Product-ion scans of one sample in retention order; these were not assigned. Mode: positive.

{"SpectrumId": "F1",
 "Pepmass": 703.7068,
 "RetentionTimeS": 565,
 "masses": [217.1097,236.0720,270.2752,301.1491,309.3079,320.1858,329.1691,352.3575,353.3625,356.0759,368.2059,377.2790,378.1499,492.3294,508.2694,547.5169,550.8712,561.3463,563.5018,603.5253,606.5553,617.2556,627.3593,644.3959,647.4400,660.4315,664.4203,700.4406],
 "heights": [7,7,9,8,10,10,8,100,17,15,8,8,9,9,13,9,8,8,15,31,9,8,7,8,9,7,11,9]}

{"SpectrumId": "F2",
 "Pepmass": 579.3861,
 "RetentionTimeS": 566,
 "masses": [195.0977,206.1820,213.0977,249.1813,270.0571,277.1833,279.2413,343.2220,356.0626,356.1447,391.3130,400.3265,406.2585,413.2651,448.2695,465.2430,466.2489,467.2589,468.2662,498.2482,517.3617,518.3707,521.3193,523.3238,524.3330,562.4252,577.3782,579.3847],
 "heights": [4,4,6,3,3,3,4,4,3,3,4,4,3,3,4,9,2,21,8,3,6,5,4,5,3,4,29,100]}

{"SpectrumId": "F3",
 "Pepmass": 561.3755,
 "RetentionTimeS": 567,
 "masses": [181.1281,191.1404,196.0641,235.1421,237.1176,239.1177,249.1821,251.0490,252.0496,263.1406,280.1847,282.2780,297.2189,299.3030,310.3082,343.0869,356.1182,377.1833,390.2396,396.2061,447.3156,449.2520,451.3089,503.3200,558.4412,559.4483,559.4752,561.3762],
 "heights": [5,5,5,5,33,5,7,19,5,8,5,17,6,9,14,4,5,6,5,5,5,11,4,8,24,6,6,100]}

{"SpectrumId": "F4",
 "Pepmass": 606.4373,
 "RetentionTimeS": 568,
 "masses": [190.1201,216.1404,217.1245,230.1547,234.1442,235.1327,258.1465,259.1515,276.1576,277.1637,294.1714,304.1509,305.2541,322.1633,323.1698,336.1806,337.1814,364.1734,382.1849,383.1835,434.2914,448.3010,449.3128,464.3002,494.3132,513.4385,559.4808,606.4377],
 "heights": [14,10,15,10,13,35,53,12,100,17,8,8,6,73,13,68,18,21,20,6,42,9,8,6,14,7,5,16]}

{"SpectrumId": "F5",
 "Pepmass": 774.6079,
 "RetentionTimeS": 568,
 "masses": [184.0733,205.1926,223.2020,247.2510,259.2390,260.2419,275.0869,276.2681,277.2533,282.2816,283.2788,294.2768,295.2886,300.2892,338.3051,378.3325,397.3714,408.3468,410.3577,472.2723,558.5220,575.5021,576.5281,577.5394,589.5126,594.5499,595.5500,772.4905],
 "heights": [100,16,21,8,49,16,10,89,40,53,12,76,12,64,11,13,11,10,26,12,58,18,51,31,10,29,30,10]}

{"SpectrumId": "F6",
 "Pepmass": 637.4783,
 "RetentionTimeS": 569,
 "masses": [223.1434,234.1058,251.1415,252.1371,269.1486,307.2002,311.1602,312.1635,329.1781,335.1993,335.2674,353.2046,363.2653,364.2704,378.2570,381.2764,395.2870,413.2291,423.2848,441.3009,465.3286,493.3993,525.3449,526.3609,553.4235,577.4598,578.4601,637.4713],
 "heights": [92,17,27,13,100,16,43,13,17,19,18,46,53,11,12,69,22,12,40,39,72,18,17,11,60,42,12,37]}

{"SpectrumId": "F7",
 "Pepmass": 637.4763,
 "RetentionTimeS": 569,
 "masses": [205.1368,223.1449,224.1472,251.1399,252.1255,269.1517,307.1985,311.1595,335.1919,335.2704,353.2051,354.2085,363.2630,381.2760,382.2817,395.2848,423.2884,424.2995,441.2899,442.2973,465.3316,466.3295,493.3930,525.3491,553.4203,577.4730,578.4590,637.4717],
 "heights": [15,64,22,46,14,100,20,37,37,24,79,13,49,94,14,30,68,14,25,23,79,19,21,36,70,16,19,16]}

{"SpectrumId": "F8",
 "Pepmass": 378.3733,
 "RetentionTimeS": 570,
 "masses": [184.1655,187.0867,195.1728,198.1759,206.1955,212.2337,222.1323,222.9879,237.2254,239.1848,239.2410,240.2314,254.2824,256.2653,261.2589,262.2568,263.2613,267.2291,269.0813,279.2707,296.2924,297.2987,320.2411,345.2455,363.2000,365.2148,376.2126,378.3750],
 "heights": [11,8,15,11,11,14,16,9,9,9,8,8,11,11,11,16,8,13,11,8,69,8,8,10,11,15,9,100]}

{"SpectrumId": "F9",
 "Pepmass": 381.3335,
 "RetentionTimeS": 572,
 "masses": [220.2136,221.1141,222.1257,264.1752,265.1754,266.1821,268.7965,272.1430,282.1350,283.1353,308.1487,318.2285,320.1456,321.1530,321.1843,323.1505,335.1606,336.1668,349.1844,363.2004,364.2057,364.3546,365.2028,366.1962,378.2278,379.2252,379.3441,381.3377],
 "heights": [7,7,7,9,19,12,7,8,10,7,7,8,25,29,9,6,10,6,5,10,50,6,16,7,5,100,7,11]}

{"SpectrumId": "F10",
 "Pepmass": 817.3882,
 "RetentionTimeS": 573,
 "masses": [184.0713,303.0837,313.2724,352.2533,362.1716,405.1409,406.1699,407.1425,411.2733,439.1861,466.1439,519.2457,527.3190,542.3278,547.2985,549.2421,593.4064,647.2288,648.2125,649.3888,649.4668,650.3959,651.4006,656.0710,715.3455,747.3624,813.5256,817.3888],
 "heights": [7,2,3,2,2,3,2,3,3,3,2,2,2,2,2,2,2,3,2,78,2,38,5,2,2,4,3,100]}

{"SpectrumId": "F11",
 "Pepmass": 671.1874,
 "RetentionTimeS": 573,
 "masses": [191.1453,239.0933,281.1518,314.0666,330.0959,331.1002,356.1108,448.1337,504.2018,505.2052,506.2012,507.2004,575.5010],
 "heights": [3,2,3,5,5,2,6,2,100,32,11,3,3]}

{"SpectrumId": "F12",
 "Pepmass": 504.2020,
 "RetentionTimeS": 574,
 "masses": [176.1139,191.1435,225.0901,246.1202,251.0450,252.0493,252.1484,253.0506,269.0555,273.1611,279.2253,311.2857,333.2047,334.1487,362.2632,377.1936,390.2185,391.2599,408.2962,445.2753,445.3371,447.2854,449.1507,457.2709,470.2389,501.3207,501.3975,504.2010],
 "heights": [4,7,5,6,100,21,6,8,10,6,6,6,5,8,6,11,5,4,5,4,7,5,5,4,5,5,5,15]}

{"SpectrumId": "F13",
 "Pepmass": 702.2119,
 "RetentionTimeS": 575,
 "masses": [223.0622,224.0635,225.0446,266.9980,268.9805,281.0498,285.0087,286.0116,297.0832,299.0617,300.0630,301.0586,303.0175,341.0191,342.0156,343.0123,355.0697,356.0691,357.0714,359.0300,360.0302,361.0276,371.1039,373.0822,374.0824,429.0934,430.0898,431.0881],
 "heights": [21,5,19,8,4,13,22,5,4,38,10,5,4,17,4,5,100,30,13,38,16,5,9,6,6,14,4,5]}

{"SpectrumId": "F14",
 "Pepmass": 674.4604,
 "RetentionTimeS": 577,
 "masses": [184.0746,193.0529,208.1422,229.0986,230.1135,237.0845,239.0906,258.1100,276.1199,294.1335,295.1381,303.2068,312.1453,326.1762,335.2186,336.2220,391.2832,392.2808,421.2529,423.2583,477.3197,533.3762,575.5058,576.5056,577.5016,611.4727,672.4664,674.4591],
 "heights": [15,6,7,8,6,13,12,7,8,51,14,8,23,9,48,11,32,12,27,12,14,6,23,11,8,9,13,100]}

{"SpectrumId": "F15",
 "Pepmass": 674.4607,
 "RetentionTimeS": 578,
 "masses": [197.0630,208.1347,221.0879,252.1532,257.0908,261.1445,263.2354,293.1776,294.1326,295.1600,296.1394,312.1420,313.2748,335.2210,336.2227,391.2863,421.2530,423.2821,477.3231,478.3268,502.3230,503.3003,562.3347,575.5018,576.5051,577.5123,671.5562,674.4617],
 "heights": [8,7,8,9,9,7,11,31,30,10,11,8,7,84,22,41,31,8,21,11,9,13,12,33,29,10,7,100]}

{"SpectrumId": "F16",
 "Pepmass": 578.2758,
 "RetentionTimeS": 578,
 "masses": [187.1070,187.1521,188.1180,207.1374,208.1452,217.1222,243.1026,247.1334,251.0476,257.2260,263.1962,299.0623,299.1606,316.1012,355.1868,355.2271,356.1133,357.1227,358.1067,466.1532,467.1597,498.0474,521.2170,522.2137,523.2210,524.2133,525.2086,575.4081],
 "heights": [7,9,6,100,15,6,6,5,5,8,6,6,22,6,6,8,52,8,6,25,7,6,6,65,20,15,6,6]}

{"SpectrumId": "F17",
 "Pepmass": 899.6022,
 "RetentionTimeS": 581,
 "masses": [190.1656,203.1443,219.1746,220.1733,260.1707,260.1969,269.1555,287.1703,314.1644,325.0680,366.3846,367.2285,379.1561,406.1949,419.1634,424.2081,453.2194,453.2923,512.2874,534.4047,599.4993,600.5061,601.5200,621.0585,681.4382,731.4653,897.6361,899.6025],
 "heights": [1,1,27,4,1,1,1,1,1,1,1,1,1,1,1,1,1,1,1,1,8,3,1,1,4,1,1,100]}

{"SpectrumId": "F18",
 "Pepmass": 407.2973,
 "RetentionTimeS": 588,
 "masses": [167.0565,179.0540,181.0807,187.1144,188.1214,189.1241,207.1835,209.0926,209.8064,221.1002,222.1021,223.1290,224.2035,248.7931,256.1885,265.1521,277.1644,278.1617,292.2112,295.2036,303.2295,333.2480,347.2314,349.3318,377.3156,389.2972,404.3801,407.2913],
 "heights": [3,3,7,16,5,4,5,4,4,100,20,4,6,6,4,6,12,4,3,5,4,4,4,4,4,10,5,15]}

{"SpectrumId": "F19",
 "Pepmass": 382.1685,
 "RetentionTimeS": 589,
 "masses": [165.9783,166.9838,199.9657,200.9687,201.9615,202.9628,203.1444,210.0793,284.2904,298.3117,300.2334,310.8029,321.3314,322.0544,334.2093,339.3801,340.3650,342.2115,364.3526,380.3872],
 "heights": [6,7,100,27,10,4,5,4,3,9,6,4,5,8,3,4,9,5,3,4]}

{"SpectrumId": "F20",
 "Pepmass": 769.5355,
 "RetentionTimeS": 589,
 "masses": [184.0739,254.0952,259.1441,293.0984,305.1636,306.1630,317.2193,345.2168,346.2207,366.2420,388.2457,389.2073,390.2068,421.2538,422.2472,426.2479,477.3141,509.3636,538.3693,594.4023,599.4605,602.4556,605.4188,710.5245,711.5299,765.5630,767.4625,769.5310],
 "heights": [23,11,10,13,16,14,11,48,16,11,35,40,11,25,18,22,28,13,13,10,12,12,25,28,11,13,15,100]}

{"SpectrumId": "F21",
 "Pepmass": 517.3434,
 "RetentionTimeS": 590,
 "masses": [175.1231,181.0471,225.0398,231.0758,237.1923,251.0459,252.0518,265.0174,272.1718,276.1260,282.0446,307.1107,308.1102,309.1364,360.0261,361.0176,363.1694,363.9001,364.1772,377.1273,377.1934,402.2659,404.2785,407.2413,408.2441,419.2327,420.2372,515.3522],
 "heights": [5,7,6,7,5,74,16,6,5,6,5,64,17,4,4,4,100,6,32,5,10,4,4,40,14,6,6,7]}

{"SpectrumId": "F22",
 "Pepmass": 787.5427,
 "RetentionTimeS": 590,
 "masses": [184.0740,185.0756,193.1232,203.1026,311.1012,331.1080,371.2016,373.2114,389.1970,462.2220,464.2995,547.4717,600.5120,615.3916,617.3615,675.4136,676.4219,705.5448,706.5410,707.5384,726.5002,727.5187,728.5257,729.5207,741.5457,784.5415,785.5356,787.5443],
 "heights": [100,7,3,3,4,2,3,3,3,3,4,3,4,3,3,8,2,16,9,4,5,24,9,3,3,3,5,83]}

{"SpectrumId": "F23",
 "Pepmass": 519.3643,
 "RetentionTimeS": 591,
 "masses": [181.1042,183.1383,190.9104,197.0766,208.0503,217.1524,251.0457,252.0506,295.1172,296.1171,307.1049,319.2084,333.1628,339.1182,349.2432,363.1688,364.1772,377.1858,407.2381,408.2430,419.2493,419.3014,421.3563,461.3535,503.3268,507.2534,517.3859,519.3666],
 "heights": [4,3,3,4,4,3,28,13,4,4,15,2,4,3,4,6,5,7,27,8,3,3,3,5,6,4,4,100]}

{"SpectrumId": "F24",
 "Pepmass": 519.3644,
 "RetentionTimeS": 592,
 "masses": [182.0467,223.1397,225.1818,251.0475,281.0501,283.2791,295.1133,295.1429,296.1301,299.0585,307.1117,308.1061,323.2711,347.9738,363.1772,364.1745,406.3568,407.2412,408.2354,443.1886,461.3973,481.3582,500.2780,501.3895,516.1539,517.2985,517.3544,519.3666],
 "heights": [5,7,6,50,5,6,11,8,9,6,9,7,5,5,13,9,4,57,18,6,7,4,5,5,9,10,7,100]}

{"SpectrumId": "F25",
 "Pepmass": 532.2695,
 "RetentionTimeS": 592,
 "masses": [167.9894,197.0935,197.1320,208.0947,208.1191,210.1049,214.0025,225.1600,239.1432,240.1454,247.1558,251.0450,253.1567,309.1055,309.2033,309.2200,316.0861,344.2212,363.1705,366.2865,419.2247,429.3862,473.3598,476.2124,477.2012,478.2138,478.2500,532.2688],
 "heights": [9,18,10,10,11,17,8,10,36,28,10,9,11,13,10,10,43,10,20,17,10,9,10,52,17,10,12,100]}

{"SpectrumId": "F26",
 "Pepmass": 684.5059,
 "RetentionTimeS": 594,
 "masses": [194.0879,210.0759,217.1259,228.0880,231.0990,235.1351,237.0410,263.1275,264.1236,270.1043,291.1198,309.1308,340.2183,382.2191,383.2296,402.1696,428.2370,496.3465,512.3617,514.3065,519.3705,520.3719,624.4674,624.5084,625.4849,665.3826,682.3911,682.6047],
 "heights": [22,47,29,19,32,23,25,36,38,25,34,90,20,100,45,21,19,21,65,21,39,21,62,37,35,20,32,20]}

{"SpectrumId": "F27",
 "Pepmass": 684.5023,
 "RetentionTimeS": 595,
 "masses": [184.0873,205.1421,228.0996,233.1499,235.1387,247.1775,263.1283,280.2713,281.1375,288.1262,291.1220,305.1751,307.2183,309.1327,310.1364,336.1960,351.2880,360.1843,382.2249,392.2718,404.2912,486.3483,513.3575,519.3629,624.4717,625.5010,654.2547,682.3729],
 "heights": [8,10,10,9,12,8,28,9,15,11,21,9,10,100,27,10,10,9,10,12,11,10,9,33,20,11,8,9]}

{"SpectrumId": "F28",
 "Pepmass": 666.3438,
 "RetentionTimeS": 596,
 "masses": [215.2077,239.1390,247.2061,248.2056,278.1367,295.2086,309.1277,334.1978,349.2443,351.2699,352.2727,356.1126,397.2413,400.2983,418.2695,443.2916,499.3620,500.3627,508.3686,550.4929,551.3283,552.3473,553.3536,554.3634,582.3887,610.2773,664.4749,666.3365],
 "heights": [19,16,17,18,19,21,41,13,14,100,41,33,14,17,15,28,15,18,14,17,23,40,24,14,16,22,70,34]}

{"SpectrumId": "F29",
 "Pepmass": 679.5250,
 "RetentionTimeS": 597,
 "masses": [210.1193,233.1246,251.1382,279.1345,280.1387,345.1716,353.2028,354.2051,363.2551,391.2604,392.2607,393.2646,409.2708,410.2735,420.3140,422.2790,437.3381,438.3424,465.3294,483.3415,521.3900,522.4003,567.3990,568.4012,595.4703,596.4696,597.4634,679.5253],
 "heights": [4,5,8,23,5,3,4,4,4,100,14,4,14,4,4,3,4,4,14,10,29,9,12,4,19,5,4,17]}

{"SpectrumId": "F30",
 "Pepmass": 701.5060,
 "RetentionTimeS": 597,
 "masses": [184.0775,208.2044,223.0696,236.2372,264.7689,265.2778,268.9774,277.1508,282.2719,284.1063,295.0832,355.0769,459.3185,460.3172,488.2890,491.5006,505.3270,506.3228,563.5103,589.3810,591.3850,601.5155,617.4511,638.5039,646.6133,681.6489,682.6437,701.5071],
 "heights": [7,8,8,4,3,3,3,4,7,3,3,6,9,3,4,3,3,3,3,11,4,3,3,3,5,3,4,100]}

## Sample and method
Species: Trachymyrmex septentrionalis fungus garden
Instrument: maXis
Study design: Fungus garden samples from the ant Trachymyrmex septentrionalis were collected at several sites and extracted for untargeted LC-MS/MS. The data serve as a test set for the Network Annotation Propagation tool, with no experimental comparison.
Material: fungus garden
Extract: dichloromethane/methanol
Method: C18 reversed phase, ESI, maXis Q-TOF
Data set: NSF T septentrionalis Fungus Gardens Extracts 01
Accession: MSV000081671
